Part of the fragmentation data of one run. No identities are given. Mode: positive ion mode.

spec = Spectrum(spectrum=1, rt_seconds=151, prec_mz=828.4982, mzs=[128.081, 156.079, 157.083, 168.026, 182.097, 213.142, 243.155, 292.161, 469.249, 554.303, 555.306, 584.314, 681.405, 711.417, 796.471, 797.474, 798.477, 828.498], intensities=[275, 999, 92, 57, 181, 312, 105, 113, 127, 238, 90, 77, 108, 129, 871, 458, 150, 362])

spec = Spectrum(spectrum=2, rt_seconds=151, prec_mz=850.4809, mzs=[182.098, 522.276, 554.299, 555.304, 594.297, 681.402, 703.385, 704.395, 735.416, 736.420, 737.412, 818.453, 819.455, 820.457, 850.480], intensities=[5, 6, 19, 6, 5, 5, 33, 17, 41, 19, 5, 86, 38, 14, 999])

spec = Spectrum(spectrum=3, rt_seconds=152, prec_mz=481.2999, mzs=[208.115, 327.159, 341.174, 343.190, 344.194, 345.205, 346.205, 479.284, 481.299], intensities=[9, 5, 8, 146, 43, 25, 7, 39, 999])

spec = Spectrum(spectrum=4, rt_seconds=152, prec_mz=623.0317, mzs=[289.932, 329.948, 331.943, 351.951, 353.947, 393.964, 413.970, 415.966, 455.983, 457.979, 475.989, 477.985, 540.003, 541.005, 558.015, 623.032], intensities=[52, 37, 95, 70, 37, 179, 112, 102, 150, 58, 184, 313, 842, 97, 255, 999])

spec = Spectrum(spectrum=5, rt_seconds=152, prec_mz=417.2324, mzs=[95.055, 99.014, 100.083, 102.026, 111.088, 114.993, 116.043, 121.039, 135.054, 137.106, 156.025, 164.085, 165.085, 168.027, 182.095, 243.155, 290.123, 292.163], intensities=[94, 190, 540, 112, 165, 113, 351, 197, 110, 205, 188, 999, 67, 173, 155, 68, 110, 133])

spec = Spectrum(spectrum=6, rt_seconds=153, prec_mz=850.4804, mzs=[522.274, 554.301, 555.305, 594.298, 703.390, 704.393, 705.387, 735.417, 736.418, 737.419, 818.453, 819.458, 820.456, 850.480], intensities=[9, 28, 9, 9, 42, 18, 6, 49, 19, 9, 107, 49, 19, 999])

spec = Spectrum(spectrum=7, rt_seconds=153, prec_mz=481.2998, mzs=[341.178, 343.189, 344.193, 345.201, 479.284, 481.299], intensities=[6, 185, 43, 14, 31, 999])

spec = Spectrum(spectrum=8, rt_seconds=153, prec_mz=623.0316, mzs=[289.930, 290.915, 331.944, 351.951, 393.963, 413.970, 415.965, 455.982, 457.980, 475.989, 477.985, 540.004, 541.006, 558.015, 623.032], intensities=[61, 41, 104, 67, 173, 114, 106, 149, 40, 180, 305, 811, 90, 278, 999])

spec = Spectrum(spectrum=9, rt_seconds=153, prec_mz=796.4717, mzs=[100.083, 128.081, 156.079, 157.082, 168.026, 182.097, 213.142, 243.155, 292.161, 469.248, 554.302, 555.306, 584.315, 669.368, 681.403, 711.417, 712.420, 796.470], intensities=[72, 234, 866, 82, 55, 137, 244, 91, 98, 110, 161, 58, 76, 61, 62, 142, 63, 999])

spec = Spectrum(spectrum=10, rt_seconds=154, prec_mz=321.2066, mzs=[81.038, 91.024, 93.040, 95.056, 105.039, 108.051, 109.073, 136.050, 137.049, 140.085, 151.088, 153.078, 157.076, 168.081, 169.086, 173.111, 185.109, 251.139], intensities=[138, 63, 89, 114, 104, 102, 92, 999, 56, 65, 51, 94, 50, 971, 99, 52, 69, 51])

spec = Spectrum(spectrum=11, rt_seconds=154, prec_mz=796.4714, mzs=[100.083, 128.081, 156.079, 157.083, 168.026, 182.097, 213.142, 243.155, 292.161, 469.247, 554.303, 555.307, 584.314, 669.370, 681.406, 711.417, 712.420, 796.471], intensities=[75, 262, 934, 85, 69, 157, 249, 100, 98, 126, 169, 62, 85, 65, 70, 149, 60, 999])

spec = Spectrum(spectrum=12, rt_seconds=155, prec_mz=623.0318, mzs=[287.936, 289.932, 291.926, 331.944, 351.950, 353.947, 393.964, 395.960, 413.970, 415.966, 455.982, 457.979, 475.989, 477.985, 540.003, 541.006, 558.015, 623.031], intensities=[39, 62, 40, 97, 74, 38, 183, 40, 126, 118, 162, 58, 187, 329, 890, 87, 298, 999])

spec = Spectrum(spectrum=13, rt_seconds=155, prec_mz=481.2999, mzs=[341.175, 343.189, 344.193, 345.196, 479.284, 481.299], intensities=[10, 197, 39, 6, 30, 999])

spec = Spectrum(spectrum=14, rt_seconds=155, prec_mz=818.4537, mzs=[182.097, 469.249, 509.239, 522.273, 523.279, 554.300, 576.283, 594.297, 681.399, 703.388, 704.391, 705.394, 818.454], intensities=[7, 6, 6, 23, 9, 6, 8, 11, 5, 78, 37, 11, 999])

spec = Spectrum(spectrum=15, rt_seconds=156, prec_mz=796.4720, mzs=[100.083, 128.081, 156.079, 157.082, 168.026, 182.097, 213.142, 243.155, 292.162, 469.248, 554.303, 555.306, 584.314, 669.370, 681.408, 711.418, 712.421, 796.472], intensities=[70, 268, 859, 77, 74, 139, 242, 92, 110, 118, 179, 61, 81, 62, 68, 137, 64, 999])

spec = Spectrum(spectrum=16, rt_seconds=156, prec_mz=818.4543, mzs=[182.096, 292.164, 509.239, 522.274, 523.280, 554.300, 576.288, 594.297, 703.388, 704.394, 705.394, 818.454], intensities=[6, 5, 6, 24, 8, 5, 8, 11, 85, 34, 12, 999])

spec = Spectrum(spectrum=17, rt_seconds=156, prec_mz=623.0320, mzs=[289.931, 290.914, 331.943, 351.951, 353.947, 393.963, 395.959, 413.971, 415.966, 455.983, 457.981, 475.990, 477.986, 540.004, 541.008, 558.015, 623.032], intensities=[45, 36, 98, 69, 39, 176, 37, 122, 108, 169, 47, 171, 312, 854, 94, 257, 999])

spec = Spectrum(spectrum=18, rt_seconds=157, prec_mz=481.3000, mzs=[341.174, 343.190, 344.192, 479.283, 481.300], intensities=[13, 209, 48, 32, 999])

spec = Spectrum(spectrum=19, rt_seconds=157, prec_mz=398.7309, mzs=[100.083, 102.025, 114.994, 115.932, 116.044, 121.038, 135.055, 137.107, 142.007, 156.024, 161.110, 168.026, 182.042, 182.097, 208.061, 243.154, 246.097, 292.161], intensities=[999, 97, 163, 112, 663, 196, 155, 152, 134, 108, 116, 428, 252, 384, 247, 98, 146, 563])

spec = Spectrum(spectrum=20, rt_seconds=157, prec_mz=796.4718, mzs=[100.083, 128.081, 156.079, 157.082, 168.026, 182.097, 213.142, 243.155, 292.161, 469.248, 554.303, 555.306, 584.314, 669.369, 681.406, 711.417, 712.420, 796.471], intensities=[74, 265, 889, 81, 75, 153, 251, 101, 128, 135, 204, 71, 91, 65, 68, 153, 69, 999])

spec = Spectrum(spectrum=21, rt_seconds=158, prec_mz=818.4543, mzs=[182.097, 292.162, 509.244, 522.274, 523.277, 554.302, 576.285, 594.298, 703.389, 704.392, 705.392, 818.454], intensities=[7, 5, 5, 27, 8, 5, 7, 10, 77, 33, 12, 999])

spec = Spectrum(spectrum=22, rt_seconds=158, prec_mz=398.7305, mzs=[70.032, 100.083, 102.026, 114.993, 116.044, 121.038, 135.055, 137.108, 142.008, 161.037, 161.110, 168.027, 182.043, 182.097, 208.060, 243.155, 246.098, 292.161], intensities=[94, 999, 113, 89, 466, 196, 111, 110, 88, 86, 92, 413, 160, 244, 208, 80, 94, 378])

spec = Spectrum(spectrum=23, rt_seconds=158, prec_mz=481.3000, mzs=[113.032, 341.176, 343.190, 344.193, 367.283, 479.284, 481.300], intensities=[14, 11, 255, 46, 8, 34, 999])

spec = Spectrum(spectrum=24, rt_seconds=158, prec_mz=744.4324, mzs=[182.097, 308.175, 403.251, 493.324, 532.336, 553.360, 564.364, 565.370, 566.371, 580.409, 624.387, 625.390, 626.393, 652.382, 684.411, 685.416, 686.419, 744.430], intensities=[59, 58, 93, 60, 164, 72, 790, 307, 91, 52, 999, 330, 64, 57, 532, 326, 102, 602])

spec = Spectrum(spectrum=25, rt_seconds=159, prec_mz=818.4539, mzs=[182.097, 522.273, 523.273, 554.305, 576.285, 594.298, 703.389, 704.393, 705.394, 818.454], intensities=[8, 25, 7, 5, 6, 11, 87, 33, 7, 999])

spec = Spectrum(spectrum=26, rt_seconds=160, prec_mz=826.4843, mzs=[116.044, 142.062, 156.080, 199.125, 229.138, 270.193, 331.138, 359.134, 383.283, 384.286, 444.190, 445.194, 468.340, 557.278, 558.280, 711.421, 796.473, 826.484], intensities=[123, 443, 195, 277, 178, 299, 88, 308, 999, 239, 655, 203, 132, 372, 137, 89, 170, 196])

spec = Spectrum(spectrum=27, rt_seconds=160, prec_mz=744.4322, mzs=[159.091, 403.260, 417.701, 532.342, 553.343, 564.362, 565.370, 566.371, 592.367, 593.357, 622.034, 624.386, 625.394, 626.393, 684.409, 685.412, 686.414, 744.432], intensities=[50, 64, 62, 75, 51, 718, 271, 148, 63, 50, 64, 999, 504, 76, 736, 270, 121, 719])

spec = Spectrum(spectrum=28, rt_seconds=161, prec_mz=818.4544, mzs=[156.080, 182.097, 292.161, 509.243, 522.275, 523.279, 554.301, 576.288, 594.299, 647.363, 703.388, 704.392, 705.392, 818.454], intensities=[5, 13, 6, 6, 32, 10, 8, 8, 16, 5, 100, 42, 13, 999])

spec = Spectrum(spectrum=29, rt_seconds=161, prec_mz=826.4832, mzs=[116.043, 142.062, 156.079, 199.125, 229.138, 270.193, 359.134, 360.137, 383.283, 384.286, 444.189, 445.194, 468.340, 513.275, 557.277, 558.280, 711.414, 826.481], intensities=[161, 393, 118, 292, 165, 330, 357, 85, 999, 280, 719, 189, 113, 97, 388, 140, 103, 251])

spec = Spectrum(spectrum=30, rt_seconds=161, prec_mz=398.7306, mzs=[70.031, 100.083, 102.025, 114.994, 115.933, 116.043, 121.038, 137.107, 142.008, 161.037, 161.110, 168.026, 182.043, 182.098, 208.060, 243.156, 292.162, 293.163], intensities=[125, 999, 126, 108, 134, 528, 273, 176, 154, 141, 118, 344, 165, 309, 232, 159, 487, 123])

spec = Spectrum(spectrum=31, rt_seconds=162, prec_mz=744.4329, mzs=[107.057, 185.113, 403.261, 493.326, 532.339, 533.343, 564.364, 565.368, 566.373, 580.399, 581.412, 624.387, 625.391, 626.391, 684.412, 685.414, 686.414, 744.433], intensities=[40, 41, 50, 76, 77, 76, 589, 200, 66, 67, 40, 999, 367, 87, 709, 270, 94, 783])

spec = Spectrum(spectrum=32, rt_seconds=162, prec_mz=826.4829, mzs=[114.064, 116.043, 142.062, 156.079, 199.125, 229.138, 270.193, 331.137, 359.134, 383.283, 384.285, 444.190, 445.194, 468.338, 513.275, 557.277, 558.281, 826.483], intensities=[110, 298, 452, 142, 579, 187, 358, 151, 387, 999, 255, 650, 169, 177, 106, 490, 163, 224])

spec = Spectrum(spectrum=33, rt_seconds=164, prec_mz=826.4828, mzs=[116.043, 142.062, 156.079, 199.125, 229.138, 270.193, 331.138, 359.134, 383.283, 384.286, 430.173, 444.190, 445.193, 468.338, 513.275, 557.278, 558.278, 826.483], intensities=[229, 269, 210, 999, 165, 321, 138, 413, 733, 182, 212, 516, 133, 198, 143, 549, 175, 245])

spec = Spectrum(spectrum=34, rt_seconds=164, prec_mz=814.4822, mzs=[128.081, 156.079, 182.097, 213.142, 244.175, 270.192, 359.133, 371.282, 430.172, 444.190, 445.194, 456.337, 513.275, 522.276, 571.294, 572.297, 703.388, 814.481], intensities=[248, 999, 249, 418, 228, 201, 415, 646, 179, 599, 190, 331, 189, 202, 436, 189, 543, 338])

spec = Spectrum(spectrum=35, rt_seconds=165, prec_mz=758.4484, mzs=[173.110, 308.174, 322.190, 493.324, 494.330, 546.352, 553.348, 554.351, 578.381, 579.384, 613.369, 638.403, 639.406, 640.409, 698.424, 699.428, 700.428, 758.447], intensities=[44, 97, 65, 316, 99, 45, 208, 72, 503, 220, 79, 990, 389, 65, 826, 410, 82, 999])

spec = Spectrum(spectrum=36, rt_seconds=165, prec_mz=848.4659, mzs=[288.110, 470.168, 579.259, 580.264, 581.256, 597.278, 694.327, 695.330, 696.332, 697.339, 848.465], intensities=[6, 10, 37, 9, 6, 9, 172, 55, 22, 7, 999])

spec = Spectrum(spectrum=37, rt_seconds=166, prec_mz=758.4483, mzs=[308.174, 322.191, 493.325, 494.328, 546.355, 553.348, 554.352, 578.381, 579.384, 580.388, 613.374, 638.404, 639.407, 640.407, 698.426, 699.430, 700.434, 758.448], intensities=[119, 89, 310, 97, 48, 211, 88, 607, 203, 44, 76, 877, 381, 91, 802, 394, 92, 999])

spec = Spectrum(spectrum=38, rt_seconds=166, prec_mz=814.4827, mzs=[116.043, 128.081, 156.079, 182.097, 213.142, 244.175, 270.193, 331.137, 359.134, 371.282, 430.174, 444.190, 445.192, 456.338, 513.275, 571.294, 572.296, 814.481], intensities=[179, 295, 999, 235, 428, 183, 336, 177, 491, 682, 290, 669, 189, 316, 188, 462, 184, 329])

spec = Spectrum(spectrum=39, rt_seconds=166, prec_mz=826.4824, mzs=[116.043, 128.081, 156.079, 171.128, 199.125, 200.128, 270.193, 331.137, 359.134, 383.283, 397.298, 430.174, 444.190, 468.339, 513.275, 557.277, 558.280, 826.481], intensities=[94, 113, 190, 101, 999, 121, 190, 106, 278, 235, 116, 274, 157, 200, 128, 371, 126, 148])

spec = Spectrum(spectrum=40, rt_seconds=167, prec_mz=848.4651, mzs=[470.169, 579.261, 580.265, 597.276, 694.327, 695.332, 696.329, 697.335, 758.457, 848.465], intensities=[13, 38, 12, 10, 160, 64, 24, 7, 6, 999])

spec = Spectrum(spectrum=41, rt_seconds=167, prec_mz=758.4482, mzs=[173.111, 308.174, 322.191, 493.325, 494.329, 546.353, 553.349, 554.353, 578.381, 579.384, 613.370, 638.403, 639.408, 640.410, 698.426, 699.430, 700.432, 758.448], intensities=[49, 72, 84, 292, 95, 58, 229, 77, 530, 199, 64, 912, 379, 79, 826, 375, 90, 999])

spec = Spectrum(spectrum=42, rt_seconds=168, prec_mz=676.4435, mzs=[105.040, 119.059, 131.059, 133.076, 147.093, 149.109, 157.080, 159.094, 161.109, 171.096, 173.111, 175.127, 177.106, 187.128, 227.161, 308.173, 322.191, 421.304], intensities=[380, 317, 409, 576, 372, 329, 369, 674, 564, 510, 892, 349, 368, 300, 435, 999, 619, 408])

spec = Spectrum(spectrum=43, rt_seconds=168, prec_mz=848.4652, mzs=[156.080, 470.172, 471.170, 579.259, 580.264, 638.399, 694.325, 695.331, 696.328, 697.333, 698.422, 758.451, 759.446, 846.435, 848.466], intensities=[6, 15, 7, 46, 8, 6, 169, 68, 23, 8, 7, 16, 7, 6, 999])

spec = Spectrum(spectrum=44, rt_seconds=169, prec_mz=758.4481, mzs=[308.175, 322.191, 493.326, 494.329, 546.354, 553.349, 554.353, 578.381, 579.383, 580.386, 613.372, 638.403, 639.407, 640.409, 698.425, 699.428, 700.432, 758.447], intensities=[102, 91, 340, 107, 67, 253, 98, 585, 230, 47, 78, 999, 415, 91, 885, 393, 92, 999])

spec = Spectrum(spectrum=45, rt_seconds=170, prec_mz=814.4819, mzs=[100.083, 116.043, 128.081, 156.079, 182.097, 213.142, 270.192, 331.138, 359.134, 371.282, 372.284, 430.174, 444.190, 456.338, 571.294, 572.298, 758.448, 814.481], intensities=[169, 224, 267, 999, 204, 473, 422, 182, 508, 603, 185, 304, 725, 279, 420, 190, 228, 261])

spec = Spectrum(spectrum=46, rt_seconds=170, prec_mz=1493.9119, mzs=[638.403, 698.425, 699.428, 758.448, 759.453, 760.455], intensities=[73, 157, 70, 999, 401, 109])

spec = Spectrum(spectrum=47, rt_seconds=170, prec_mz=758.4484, mzs=[173.111, 308.174, 322.191, 493.326, 494.329, 546.355, 553.349, 554.351, 578.381, 579.383, 613.371, 638.403, 639.406, 640.410, 698.426, 699.428, 700.429, 758.448], intensities=[59, 92, 75, 338, 130, 62, 277, 93, 570, 226, 68, 999, 400, 85, 897, 403, 103, 983])

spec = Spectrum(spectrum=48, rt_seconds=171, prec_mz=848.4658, mzs=[222.130, 223.131, 288.111, 335.223, 336.227, 410.242, 424.211, 425.220, 426.216, 470.170, 515.317, 579.265, 580.261, 597.273, 694.328, 695.331, 696.322, 848.464], intensities=[53, 11, 6, 111, 10, 8, 11, 6, 7, 8, 10, 30, 8, 8, 182, 49, 26, 999])

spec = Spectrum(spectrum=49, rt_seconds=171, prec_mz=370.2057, mzs=[91.023, 93.040, 98.030, 105.041, 107.057, 109.073, 116.043, 119.059, 121.075, 123.090, 135.092, 147.095, 149.111, 159.093, 161.111, 163.128, 191.161, 370.207], intensities=[114, 342, 756, 126, 654, 276, 999, 185, 957, 118, 519, 141, 132, 132, 228, 148, 188, 476])

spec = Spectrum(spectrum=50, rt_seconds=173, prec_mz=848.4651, mzs=[194.132, 222.132, 223.134, 274.134, 335.223, 336.226, 337.233, 410.235, 424.217, 425.222, 426.220, 545.365, 579.266, 580.263, 694.326, 695.330, 696.327, 848.464], intensities=[16, 253, 34, 25, 462, 64, 16, 20, 100, 14, 19, 17, 26, 21, 138, 78, 25, 999])

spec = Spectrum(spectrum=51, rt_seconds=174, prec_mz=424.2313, mzs=[88.044, 102.062, 120.075, 320.248, 321.252, 334.265, 356.227, 357.229, 358.224, 359.227, 370.243, 371.247, 372.241, 388.254, 392.203, 394.200, 406.220, 424.229], intensities=[46, 51, 168, 136, 34, 46, 999, 225, 275, 36, 369, 71, 92, 73, 114, 67, 40, 48])

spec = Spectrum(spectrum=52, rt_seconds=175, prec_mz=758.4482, mzs=[126.029, 211.126, 324.217, 325.220, 437.307, 438.310, 493.325, 494.330, 553.348, 554.354, 578.380, 579.384, 628.406, 638.403, 639.406, 698.426, 699.429, 758.449], intensities=[202, 461, 999, 183, 601, 163, 325, 127, 283, 98, 552, 205, 131, 962, 370, 804, 380, 991])

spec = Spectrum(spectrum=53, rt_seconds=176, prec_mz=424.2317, mzs=[88.044, 102.062, 120.075, 320.247, 334.264, 356.226, 357.229, 358.224, 370.242, 371.246, 372.240, 388.254, 392.203, 394.200, 406.220, 408.217, 424.229], intensities=[43, 44, 160, 131, 40, 999, 233, 260, 330, 83, 97, 68, 111, 62, 49, 33, 47])

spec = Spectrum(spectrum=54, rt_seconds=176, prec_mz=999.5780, mzs=[508.270, 508.769, 559.327, 603.314, 621.240, 623.236, 641.249, 683.241, 684.245, 685.234, 686.238, 999.579], intensities=[11, 7, 9, 17, 10, 8, 6, 16, 7, 17, 8, 999])

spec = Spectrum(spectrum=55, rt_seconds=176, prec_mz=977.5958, mzs=[222.132, 223.135, 324.218, 335.223, 336.226, 437.308, 545.366], intensities=[539, 76, 45, 999, 207, 44, 50])

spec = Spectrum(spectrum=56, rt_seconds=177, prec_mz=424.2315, mzs=[88.044, 102.062, 120.075, 320.247, 321.251, 334.264, 356.226, 357.229, 358.224, 370.242, 371.245, 372.240, 388.254, 392.202, 394.200, 406.223, 424.227], intensities=[62, 46, 168, 164, 33, 59, 999, 254, 323, 314, 98, 113, 62, 125, 68, 38, 59])

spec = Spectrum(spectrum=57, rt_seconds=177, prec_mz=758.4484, mzs=[126.028, 196.115, 211.126, 279.040, 324.218, 325.220, 437.307, 438.310, 493.326, 553.349, 578.381, 579.385, 628.407, 638.404, 639.407, 698.426, 699.427, 758.447], intensities=[204, 92, 413, 96, 934, 204, 584, 162, 259, 176, 438, 164, 118, 827, 316, 668, 285, 999])

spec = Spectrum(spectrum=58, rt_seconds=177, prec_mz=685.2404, mzs=[353.198, 395.197, 415.203, 541.314, 559.322, 560.328, 603.313, 604.317, 621.239, 622.243, 623.237, 624.241, 639.250, 640.254, 641.249, 642.251, 683.240, 685.238], intensities=[86, 129, 264, 90, 856, 263, 636, 259, 999, 382, 919, 320, 461, 151, 449, 106, 101, 94])

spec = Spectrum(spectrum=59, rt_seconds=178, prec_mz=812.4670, mzs=[100.082, 116.044, 128.081, 156.079, 157.082, 182.097, 213.142, 243.155, 270.193, 290.144, 308.157, 359.134, 444.190, 445.193, 485.243, 543.264, 570.301, 812.467], intensities=[111, 195, 270, 999, 101, 108, 274, 138, 301, 185, 193, 270, 470, 138, 120, 199, 142, 561])

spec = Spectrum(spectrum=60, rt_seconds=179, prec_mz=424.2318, mzs=[88.045, 102.062, 120.075, 320.248, 321.251, 334.266, 356.226, 357.230, 358.224, 359.225, 370.243, 371.245, 372.241, 388.255, 392.204, 393.209, 394.201, 406.220], intensities=[49, 38, 162, 132, 31, 42, 999, 226, 277, 43, 308, 78, 96, 63, 94, 32, 59, 37])

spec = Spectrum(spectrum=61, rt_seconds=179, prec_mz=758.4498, mzs=[126.029, 196.113, 211.126, 279.039, 324.218, 325.221, 437.307, 438.309, 493.327, 553.348, 578.379, 579.385, 628.407, 638.403, 639.410, 698.426, 699.427, 758.448], intensities=[187, 113, 460, 84, 999, 197, 697, 210, 182, 119, 321, 118, 100, 646, 223, 535, 295, 787])

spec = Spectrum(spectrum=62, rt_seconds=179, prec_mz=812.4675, mzs=[100.083, 116.043, 128.081, 156.079, 157.081, 182.098, 213.142, 243.154, 270.193, 290.145, 308.159, 359.133, 444.190, 445.195, 485.242, 543.261, 570.298, 812.467], intensities=[117, 176, 301, 999, 97, 122, 308, 132, 268, 168, 152, 280, 511, 130, 106, 172, 214, 592])

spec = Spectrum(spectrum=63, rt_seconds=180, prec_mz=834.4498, mzs=[410.242, 508.266, 538.268, 539.272, 565.238, 583.257, 592.278, 603.312, 610.295, 680.314, 681.313, 682.322, 719.390, 720.389, 721.390, 804.438, 832.440, 834.449], intensities=[13, 7, 25, 8, 6, 6, 8, 5, 6, 35, 13, 9, 38, 18, 6, 10, 13, 999])

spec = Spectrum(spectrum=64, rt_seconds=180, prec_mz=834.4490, mzs=[384.131, 397.303, 410.241, 508.271, 538.268, 539.276, 565.247, 592.276, 680.311, 681.317, 682.313, 719.382, 720.382, 721.392, 804.445, 832.435, 832.501, 834.449], intensities=[7, 6, 9, 6, 17, 8, 12, 8, 45, 23, 7, 53, 29, 8, 9, 14, 6, 999])

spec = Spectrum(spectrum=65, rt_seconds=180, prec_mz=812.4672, mzs=[100.082, 116.043, 128.081, 156.079, 157.082, 182.098, 213.141, 243.156, 270.193, 290.144, 308.156, 359.133, 444.190, 485.241, 543.262, 570.300, 697.398, 812.471], intensities=[120, 176, 299, 999, 96, 106, 310, 134, 165, 107, 157, 203, 361, 124, 174, 204, 99, 617])

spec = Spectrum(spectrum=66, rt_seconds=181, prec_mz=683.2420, mzs=[248.115, 276.108, 395.199, 415.203, 541.313, 559.323, 560.327, 603.314, 604.315, 621.240, 622.243, 623.237, 624.243, 639.250, 640.255, 641.249, 642.252, 683.242], intensities=[103, 120, 109, 258, 110, 712, 267, 756, 268, 989, 362, 999, 291, 554, 158, 486, 123, 135])

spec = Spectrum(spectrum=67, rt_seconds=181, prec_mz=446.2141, mzs=[100.083, 120.055, 135.054, 136.050, 168.079, 185.106, 185.145, 309.204, 374.259, 375.261, 394.189, 410.238, 411.241, 412.234, 413.237], intensities=[43, 85, 35, 36, 97, 36, 33, 34, 838, 152, 56, 999, 266, 337, 47])

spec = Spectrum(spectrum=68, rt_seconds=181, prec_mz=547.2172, mzs=[205.103, 276.180, 332.252, 359.173, 368.229, 370.224, 388.239, 392.272, 428.251, 429.251, 430.247, 431.251, 464.225, 466.226, 510.257, 512.253, 515.341, 547.215], intensities=[93, 59, 67, 73, 207, 54, 161, 165, 999, 220, 308, 61, 125, 107, 150, 61, 61, 496])

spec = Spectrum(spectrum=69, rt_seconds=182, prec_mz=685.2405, mzs=[248.113, 276.110, 395.198, 415.202, 541.308, 559.323, 560.328, 603.315, 604.317, 621.241, 622.243, 623.238, 624.239, 639.251, 640.254, 641.249, 642.256, 683.237], intensities=[107, 140, 112, 203, 109, 806, 251, 724, 248, 999, 356, 950, 328, 460, 126, 401, 127, 119])

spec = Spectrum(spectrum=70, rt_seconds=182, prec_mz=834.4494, mzs=[156.082, 182.097, 270.192, 336.224, 343.135, 430.222, 538.269, 565.238, 610.292, 680.309, 681.322, 719.391, 720.386, 721.381, 832.439, 834.448], intensities=[8, 17, 9, 8, 8, 9, 20, 7, 13, 28, 14, 51, 33, 9, 27, 999])

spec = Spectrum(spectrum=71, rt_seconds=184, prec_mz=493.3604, mzs=[100.082, 113.032, 114.035, 146.094, 164.086, 236.185, 237.190, 254.197, 255.199, 316.216, 322.262, 334.227, 335.297, 350.259, 363.291, 381.302, 382.307, 490.813], intensities=[130, 999, 89, 75, 64, 264, 67, 671, 105, 138, 57, 131, 79, 56, 117, 743, 208, 57])

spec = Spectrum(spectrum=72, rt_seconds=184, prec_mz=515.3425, mzs=[222.132, 276.179, 335.223, 388.239, 389.242, 390.244, 515.342], intensities=[50, 36, 58, 999, 244, 35, 387])

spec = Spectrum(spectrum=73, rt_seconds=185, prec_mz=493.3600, mzs=[100.082, 113.032, 114.036, 146.094, 205.141, 236.185, 237.188, 254.197, 255.200, 316.217, 317.220, 322.263, 334.227, 335.295, 350.259, 363.292, 381.304, 382.307], intensities=[118, 999, 80, 66, 41, 229, 57, 619, 101, 119, 32, 60, 112, 62, 91, 74, 626, 154])

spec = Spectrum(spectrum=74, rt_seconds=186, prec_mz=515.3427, mzs=[276.179, 388.239, 389.241, 515.343], intensities=[46, 999, 253, 386])

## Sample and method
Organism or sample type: Moorena bouillonii
Acquired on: impact HD
Sample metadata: shrimp association: shrimp; setting: Guam; latitude and longitude as deposited: 13.45 N, 144.66 E; extract: dichloromethane-methanol (2:1); material: cyanobacterial biomass
Title: Moorena bouillonii extracts
